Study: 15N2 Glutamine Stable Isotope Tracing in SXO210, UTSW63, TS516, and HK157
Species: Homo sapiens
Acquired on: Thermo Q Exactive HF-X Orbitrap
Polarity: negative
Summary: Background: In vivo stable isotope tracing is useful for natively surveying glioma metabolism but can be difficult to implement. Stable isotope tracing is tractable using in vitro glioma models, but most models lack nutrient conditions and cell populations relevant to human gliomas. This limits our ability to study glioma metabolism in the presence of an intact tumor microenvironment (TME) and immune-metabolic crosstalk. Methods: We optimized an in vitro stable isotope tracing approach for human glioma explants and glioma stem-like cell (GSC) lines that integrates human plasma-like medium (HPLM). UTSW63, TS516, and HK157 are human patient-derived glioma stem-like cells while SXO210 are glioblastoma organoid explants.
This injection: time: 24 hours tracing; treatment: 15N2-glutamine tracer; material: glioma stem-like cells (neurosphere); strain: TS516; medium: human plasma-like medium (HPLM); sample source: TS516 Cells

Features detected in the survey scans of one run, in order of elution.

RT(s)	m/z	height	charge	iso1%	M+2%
112	280.132	1.6e5	-	-	-
112	139.938	1.4e5	-	-	-
112	121.999	1.3e5	-	-	-
112	462.299	1.1e5	-	-	-
112	96.960	1.0e5	-	-	-
112	159.102	9.3e4	-	-	-
112	888.570	9.2e4	-	-	-
112	278.152	8.2e4	-	-	-
112	292.106	7.2e4	-	-	-
112	816.576	6.3e4	-	-	-
112	835.533	6.2e4	-	-	-
112	463.766	6.2e4	-	-	-
112	223.028	6.1e4	-	-	-
112	205.160	5.6e4	-	-	-
112	163.971	5.6e4	-	-	-
112	222.975	4.9e4	-	-	-
112	158.126	4.2e4	-	-	-
113	241.072	5.6e5	2	29	-
113	225.149	2.1e5	-	-	-
113	342.228	1.9e5	-	-	-
113	436.283	1.9e5	-	-	-
113	224.858	1.4e5	-	-	-
113	452.278	1.3e5	1	28	-
113	204.005	1.1e5	-	-	-
113	314.197	1.0e5	-	-	-
113	726.544	9.6e4	-	-	-
113	258.171	7.9e4	-	-	-
113	836.543	7.4e4	-	-	-
113	724.528	7.0e4	-	-	-
113	787.533	7.0e4	-	-	-
113	388.270	6.8e4	-	-	-
113	212.075	6.3e4	-	-	-
113	279.233	6.1e4	-	-	-
113	185.947	4.6e4	-	-	-
113	211.028	4.6e4	-	-	-
114	169.031	1.4e5	-	-	-
114	524.299	1.2e5	-	-	-
114	167.002	1.2e5	-	-	-
114	166.015	8.0e4	-	-	-
114	299.026	8.0e4	-	-	-
